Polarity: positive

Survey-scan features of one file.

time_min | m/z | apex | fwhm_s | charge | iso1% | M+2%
16.00 | 674.640 | 5.5e1 | 7 | - | - | -
16.00 | 614.549 | 5.3e1 | 8 | - | - | -
16.00 | 587.526 | 3.0e1 | 3 | - | - | -
16.01 | 569.563 | 5.0e1 | 4 | - | - | -
16.01 | 393.290 | 1.8e1 | 3 | - | - | -
16.02 | 583.576 | 4.7e1 | 4 | - | - | -
16.02 | 603.561 | 3.8e1 | 3 | - | - | -
16.02 | 146.977 | 3.8e1 | 9 | - | - | -
16.02 | 265.954 | 3.1e1 | 7 | - | - | -
16.02 | 718.693 | 3.1e1 | 7 | - | - | -
16.02 | 728.698 | 3.0e1 | 4 | - | - | -
16.02 | 487.340 | 1.9e1 | 4 | - | - | -
16.02 | 560.508 | 6.7e1 | 31 | - | - | -
16.02 | 623.613 | 6.6e1 | 9 | - | - | -
16.02 | 686.638 | 5.3e1 | 5 | - | - | -
16.02 | 659.614 | 3.9e1 | 20 | - | - | -
16.02 | 684.639 | 3.6e1 | 8 | - | - | -
16.03 | 553.534 | 5.9e1 | 19 | - | - | -
16.03 | 635.620 | 5.7e1 | 6 | - | - | -
16.03 | 228.191 | 5.2e1 | 3 | - | - | -
16.03 | 633.589 | 4.5e1 | 9 | - | - | -
16.03 | 645.580 | 3.9e1 | 5 | - | - | -
16.03 | 700.651 | 3.2e1 | 4 | - | - | -
16.03 | 141.957 | 3.2e1 | 10 | - | - | -
16.03 | 407.317 | 2.9e1 | 6 | - | - | -
16.03 | 521.473 | 2.9e1 | 5 | - | - | -
16.03 | 671.620 | 2.7e1 | 7 | - | - | -
16.03 | 443.322 | 1.7e1 | 3 | - | - | -
16.04 | 524.500 | 7.5e1 | 4 | - | - | -
16.04 | 510.482 | 6.8e1 | 4 | - | - | -
16.04 | 141.979 | 3.9e1 | 7 | - | - | -
16.04 | 716.691 | 3.5e1 | 4 | - | - | -
16.04 | 140.995 | 2.8e1 | 3 | - | - | -
16.04 | 492.437 | 2.8e1 | 3 | - | - | -
16.04 | 129.986 | 2.0e1 | 8 | - | - | -
16.05 | 624.619 | 7.1e1 | 5 | - | - | -
16.05 | 561.500 | 4.2e1 | 5 | - | - | -
16.05 | 641.569 | 3.8e1 | 6 | - | - | -
16.05 | 275.261 | 3.7e1 | 4 | - | - | -
16.05 | 694.682 | 3.5e1 | 3 | - | - | -
16.05 | 716.674 | 3.1e1 | 6 | - | - | -
16.05 | 906.767 | 2.1e1 | 3 | - | - | -
16.05 | 112.514 | 2.0e1 | 12 | - | - | -
16.06 | 586.512 | 4.6e1 | 6 | - | - | -
16.06 | 549.509 | 4.6e1 | 18 | - | - | -
16.06 | 494.452 | 4.0e1 | 7 | - | - | -
16.06 | 397.291 | 3.8e1 | 6 | - | - | -
16.06 | 718.702 | 3.3e1 | 4 | - | - | -
16.06 | 143.070 | 2.7e1 | 7 | - | - | -
16.06 | 103.954 | 2.2e1 | 8 | - | - | -
16.06 | 186.979 | 2.1e1 | 11 | - | - | -
16.06 | 702.855 | 1.8e1 | 5 | - | - | -
16.07 | 226.947 | 6.9e1 | 15 | - | - | -
16.07 | 510.492 | 6.4e1 | 17 | - | - | -
16.07 | 581.570 | 6.3e1 | 7 | - | - | -
16.07 | 678.666 | 5.4e1 | 2 | - | - | -
16.07 | 663.640 | 4.8e1 | 13 | - | - | -
16.07 | 668.622 | 4.5e1 | 4 | - | - | -
16.07 | 454.423 | 1.5e1 | 7 | - | - | -
16.07 | 603.548 | 5.7e1 | 3 | - | - | -
16.07 | 675.642 | 4.0e1 | 8 | - | - | -
16.07 | 545.474 | 1.7e1 | 7 | - | - | -
16.08 | 555.550 | 4.6e1 | 7 | - | - | -
16.08 | 506.460 | 3.7e1 | 13 | - | - | -
16.08 | 698.638 | 3.2e1 | 5 | - | - | -
16.09 | 614.549 | 6.4e1 | 27 | - | - | -
16.09 | 600.541 | 5.8e1 | 27 | - | - | -
16.09 | 642.583 | 5.7e1 | 5 | - | - | -
16.09 | 674.647 | 5.5e1 | 6 | - | - | -
16.09 | 551.519 | 5.4e1 | 8 | - | - | -
16.09 | 508.469 | 5.1e1 | 6 | - | - | -
16.09 | 688.650 | 5.0e1 | 8 | - | - | -
16.09 | 184.979 | 4.4e1 | 11 | - | - | -
16.09 | 686.632 | 4.4e1 | 5 | - | - | -
16.09 | 478.421 | 2.2e1 | 13 | - | - | -
16.10 | 591.551 | 6.3e1 | 8 | - | - | -
16.10 | 607.591 | 5.5e1 | 7 | - | - | -
16.10 | 577.539 | 4.9e1 | 7 | - | - | -
16.10 | 541.543 | 4.5e1 | 9 | - | - | -
16.10 | 494.457 | 3.6e1 | 19 | - | - | -
16.10 | 470.458 | 3.1e1 | 13 | - | - | -
16.10 | 746.750 | 2.2e1 | 3 | - | - | -
16.10 | 753.704 | 1.8e1 | 3 | - | - | -
16.10 | 478.435 | 1.7e1 | 3 | - | - | -
16.11 | 664.664 | 6.5e1 | 8 | - | - | -
16.11 | 430.908 | 5.4e1 | 5 | - | - | -
16.11 | 542.549 | 3.5e1 | 5 | 1 | 57 | -
16.11 | 657.591 | 3.0e1 | 10 | - | - | -
16.11 | 527.528 | 3.0e1 | 9 | - | - | -
16.11 | 528.521 | 3.0e1 | 7 | - | - | -
16.11 | 500.505 | 2.6e1 | 7 | - | - | -
16.11 | 732.711 | 2.5e1 | 6 | - | - | -
16.11 | 685.628 | 2.3e1 | 6 | - | - | -
16.11 | 613.519 | 2.3e1 | 8 | - | - | -
16.11 | 724.662 | 2.0e1 | 3 | - | - | -
16.12 | 524.504 | 7.9e1 | 21 | - | - | -
16.12 | 690.672 | 5.8e1 | 9 | - | - | -
16.12 | 666.651 | 5.5e1 | 7 | - | - | -
16.12 | 111.517 | 3.0e1 | 15 | - | - | -
16.12 | 362.918 | 3.0e1 | 5 | - | - | -
16.12 | 547.479 | 3.0e1 | 9 | - | - | -
16.12 | 492.447 | 2.6e1 | 5 | - | - | -
16.12 | 682.593 | 2.4e1 | 4 | - | - | -
16.12 | 566.875 | 2.1e1 | 3 | - | - | -
16.13 | 579.546 | 6.7e1 | 9 | - | - | -
16.13 | 539.526 | 4.9e1 | 5 | - | - | -
16.13 | 142.988 | 1.4e1 | 4 | - | - | -
16.13 | 645.594 | 4.7e1 | 11 | - | - | -
16.13 | 141.962 | 3.9e1 | 4 | - | - | -
16.13 | 570.584 | 3.1e1 | 6 | - | - | -
16.13 | 655.583 | 2.9e1 | 4 | - | - | -
16.14 | 688.663 | 4.9e1 | 8 | - | - | -
16.14 | 558.491 | 4.1e1 | 5 | - | - | -
16.14 | 702.683 | 3.9e1 | 3 | - | - | -
16.14 | 523.486 | 3.2e1 | 7 | - | - | -
16.14 | 742.699 | 2.1e1 | 4 | - | - | -
16.14 | 472.464 | 2.0e1 | 4 | - | - | -
16.15 | 603.551 | 5.1e1 | 3 | - | - | -
16.15 | 673.619 | 3.8e1 | 11 | - | - | -
16.15 | 495.456 | 2.0e1 | 6 | - | - | -
16.15 | 471.323 | 1.7e1 | 6 | - | - | -
16.16 | 644.593 | 7.2e1 | 23 | - | - | -
16.16 | 144.980 | 7.2e1 | 27 | - | - | -
16.16 | 635.612 | 5.9e1 | 7 | - | - | -
16.16 | 617.565 | 5.5e1 | 13 | - | - | -
16.16 | 672.632 | 5.2e1 | 2 | - | - | -
16.16 | 577.540 | 5.1e1 | 3 | - | - | -
16.16 | 146.978 | 4.8e1 | 65 | - | - | -
16.16 | 525.500 | 4.6e1 | 4 | - | - | -
16.16 | 572.502 | 4.6e1 | 13 | - | - | -
16.16 | 700.658 | 3.5e1 | 4 | - | - | -
16.16 | 507.468 | 2.1e1 | 5 | - | - | -
16.16 | 519.444 | 1.7e1 | 5 | - | - | -
16.17 | 605.561 | 6.8e1 | 7 | - | - | -
16.17 | 498.493 | 4.5e1 | 6 | - | - | -
16.17 | 265.956 | 4.1e1 | 6 | - | - | -
16.17 | 905.732 | 3.6e1 | 10 | - | - | -
16.17 | 143.066 | 3.4e1 | 17 | - | - | -
16.17 | 482.465 | 3.3e1 | 4 | - | - | -
16.17 | 480.440 | 3.2e1 | 5 | - | - | -
16.17 | 514.511 | 2.7e1 | 11 | - | - | -
16.17 | 498.900 | 2.4e1 | 7 | - | - | -
16.17 | 685.413 | 2.1e1 | 4 | - | - | -
16.17 | 145.949 | 1.7e1 | 3 | - | - | -
16.18 | 602.547 | 7.5e1 | 18 | - | - | -
16.18 | 658.608 | 6.1e1 | 5 | - | - | -
16.18 | 605.575 | 5.6e1 | 7 | - | - | -
16.18 | 586.514 | 4.7e1 | 4 | - | - | -
16.18 | 484.473 | 3.4e1 | 6 | - | - | -
16.18 | 708.720 | 2.4e1 | 5 | - | - | -
16.18 | 103.955 | 2.2e1 | 3 | - | - | -
16.18 | 450.383 | 2.0e1 | 7 | - | - | -
16.18 | 652.643 | 6.0e1 | 7 | - | - | -
16.18 | 692.679 | 4.8e1 | 5 | - | - | -
16.18 | 583.580 | 4.5e1 | 7 | - | - | -
16.18 | 706.702 | 3.6e1 | 5 | - | - | -
16.19 | 616.563 | 8.5e1 | 38 | - | - | -
16.19 | 554.555 | 8.2e1 | 5 | 1 | 47 | -
16.19 | 358.300 | 4.5e1 | 4 | - | - | -
16.19 | 663.441 | 2.1e1 | 4 | - | - | -
16.20 | 621.594 | 7.3e1 | 17 | - | - | -
16.20 | 250.174 | 7.1e1 | 3 | - | - | -
16.20 | 603.543 | 5.0e1 | 4 | - | - | -
16.20 | 628.563 | 5.0e1 | 7 | - | - | -
16.20 | 569.570 | 4.6e1 | 10 | - | - | -
16.20 | 301.281 | 3.2e1 | 4 | - | - | -
16.20 | 511.498 | 3.1e1 | 5 | - | - | -
16.20 | 561.495 | 2.8e1 | 5 | - | - | -
16.20 | 746.722 | 2.6e1 | 5 | - | - | -
16.20 | 734.737 | 2.5e1 | 6 | - | - | -
16.20 | 226.205 | 1.9e1 | 3 | - | - | -
16.20 | 129.983 | 1.7e1 | 7 | - | - | -
16.21 | 638.630 | 7.3e1 | 9 | - | - | -
16.21 | 362.923 | 4.1e1 | 5 | - | - | -
16.21 | 730.702 | 2.6e1 | 4 | - | - | -
16.22 | 596.595 | 7.9e1 | 31 | - | - | -
16.22 | 567.558 | 6.1e1 | 9 | - | - | -
16.22 | 672.622 | 5.2e1 | 4 | - | - | -
16.22 | 597.608 | 3.3e1 | 6 | - | - | -
16.22 | 139.983 | 3.2e1 | 7 | - | - | -
16.22 | 761.742 | 1.9e1 | 5 | - | - | -
16.23 | 609.596 | 5.7e1 | 6 | - | - | -
16.23 | 677.641 | 4.9e1 | 3 | - | - | -
16.23 | 586.523 | 3.9e1 | 5 | - | - | -
16.23 | 717.692 | 2.6e1 | 5 | - | - | -
16.23 | 516.445 | 1.8e1 | 4 | - | - | -
16.23 | 673.866 | 1.4e1 | 3 | - | - | -
16.24 | 536.502 | 8.5e1 | 5 | - | - | -
16.24 | 664.651 | 7.3e1 | 5 | - | - | -
16.24 | 634.868 | 2.9e1 | 4 | - | - | -
16.24 | 518.469 | 2.9e1 | 3 | - | - | -
16.24 | 535.498 | 2.8e1 | 4 | - | - | -
16.24 | 699.623 | 2.7e1 | 5 | - | - | -
16.24 | 579.546 | 8.2e1 | 3 | - | - | -
16.24 | 565.530 | 5.9e1 | 8 | - | - | -
16.24 | 525.507 | 4.3e1 | 6 | - | - | -
16.24 | 612.524 | 3.2e1 | 4 | - | - | -
16.24 | 730.690 | 3.1e1 | 8 | - | - | -
16.24 | 500.498 | 2.9e1 | 5 | - | - | -
16.24 | 762.730 | 1.7e1 | 6 | - | - | -
